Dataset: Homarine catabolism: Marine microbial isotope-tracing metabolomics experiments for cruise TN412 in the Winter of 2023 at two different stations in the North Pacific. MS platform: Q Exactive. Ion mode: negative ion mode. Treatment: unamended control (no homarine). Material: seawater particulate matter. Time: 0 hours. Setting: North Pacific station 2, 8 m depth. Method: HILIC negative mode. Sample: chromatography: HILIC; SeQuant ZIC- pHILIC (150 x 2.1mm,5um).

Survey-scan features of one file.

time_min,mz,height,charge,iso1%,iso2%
24.48,99.008,7.6e4,-,-,-
24.48,120.027,6.7e4,-,-,-
24.48,178.025,5.6e4,-,-,-
24.50,123.030,1.1e5,-,-,-
24.50,189.041,1.1e5,-,-,-
24.50,207.052,9.0e4,-,-,-
24.50,235.084,7.2e4,-,-,-
24.50,183.041,5.9e4,-,-,-
24.50,215.010,4.8e4,-,-,-
24.51,66.017,7.6e4,-,-,-
24.51,136.040,5.1e4,-,-,-
24.51,229.073,4.2e4,-,-,-
24.53,80.916,1.1e5,-,-,-
24.54,140.965,5.2e5,-,-,-
24.54,100.003,2.9e5,-,-,-
24.54,73.028,2.0e5,-,-,-
24.54,101.060,1.7e5,-,-,-
24.54,101.023,1.5e5,-,-,-
24.54,83.000,8.1e4,-,-,-
24.54,109.014,6.5e4,-,-,-
24.56,182.955,1.7e5,-,-,-
24.56,157.123,1.5e5,-,-,-
24.56,196.935,1.3e5,-,-,-
24.56,223.083,8.5e4,-,-,-
24.56,61.988,6.6e4,-,-,-
24.56,184.062,4.5e4,-,-,-
24.57,188.046,6.6e4,-,-,-
24.59,80.964,5.2e5,-,-,-
24.59,222.915,4.7e5,-,-,-
24.59,117.020,1.5e5,-,-,-
24.59,141.965,9.9e4,-,-,-
24.59,142.962,9.8e4,-,-,-
24.61,248.927,9.6e4,-,-,-
24.61,207.088,8.7e4,-,-,-
24.61,126.066,7.5e4,-,-,-
24.61,84.021,6.6e4,-,-,-
24.61,87.027,5.5e4,-,-,-
24.62,262.908,3.6e5,-,-,-
24.62,286.923,2.3e5,-,-,-
24.62,143.107,1.8e5,-,-,-
24.62,203.057,1.7e5,-,-,-
24.62,123.038,1.7e5,-,-,-
24.62,192.041,1.4e5,-,-,-
24.62,217.073,1.1e5,-,-,-
24.62,149.054,1.1e5,-,-,-
24.62,93.045,1.0e5,-,-,-
24.62,99.008,8.8e4,-,-,-
24.62,199.062,8.5e4,-,-,-
24.62,119.060,8.5e4,-,-,-
24.62,244.084,8.4e4,-,-,-
24.62,174.030,8.4e4,-,-,-
24.62,206.057,8.2e4,-,-,-
24.62,230.068,8.1e4,-,-,-
24.62,238.913,7.3e4,-,-,-
24.64,312.903,3.6e5,-,-,-
24.65,116.034,1.5e5,-,-,-
24.65,214.080,1.0e5,-,-,-
24.65,166.025,9.9e4,-,-,-
24.67,100.039,2.5e5,-,-,-
24.67,394.851,2.4e5,-,-,-
24.67,91.021,2.0e5,-,-,-
24.67,177.947,1.2e5,-,-,-
24.67,96.032,1.0e5,-,-,-
24.67,107.037,1.0e5,-,-,-
24.68,328.879,3.2e5,-,-,-
24.68,101.035,2.9e5,-,-,-
24.68,108.056,2.1e5,-,-,-
24.68,357.885,1.2e5,-,-,-
24.68,61.004,8.3e4,-,-,-
24.70,442.852,4.4e5,-,-,-
24.70,87.044,3.1e5,-,-,-
24.70,283.906,2.9e5,-,-,-
24.70,418.866,2.8e5,-,-,-
24.70,112.003,2.4e5,-,-,-
24.70,410.867,1.7e5,-,-,-
24.70,115.039,1.4e5,-,-,-
24.70,154.025,1.1e5,-,-,-
24.70,123.975,8.9e4,-,-,-
24.72,450.842,3.2e5,-,-,-
24.72,214.081,1.3e5,-,-,-
24.72,190.073,1.2e5,-,-,-
24.73,82.040,4.3e5,-,-,-
24.73,177.041,1.9e5,-,-,-
24.73,458.859,1.4e5,-,-,-
24.73,92.013,1.2e5,-,-,-
24.75,120.056,5.0e5,-,-,-
24.75,150.030,4.8e5,-,-,-
24.75,417.856,4.2e5,-,-,-
24.75,84.008,4.1e5,-,-,-
24.75,98.035,3.9e5,-,-,-
24.75,76.003,3.5e5,-,-,-
24.75,141.030,3.3e5,-,-,-
24.75,85.040,3.1e5,-,-,-
24.75,96.019,1.8e5,-,-,-
24.75,180.041,1.8e5,-,-,-
24.75,109.003,1.6e5,-,-,-
24.75,496.338,1.5e5,-,-,-
24.75,122.024,1.3e5,-,-,-
24.75,129.091,1.1e5,-,-,-
24.76,110.024,5.2e5,-,-,-
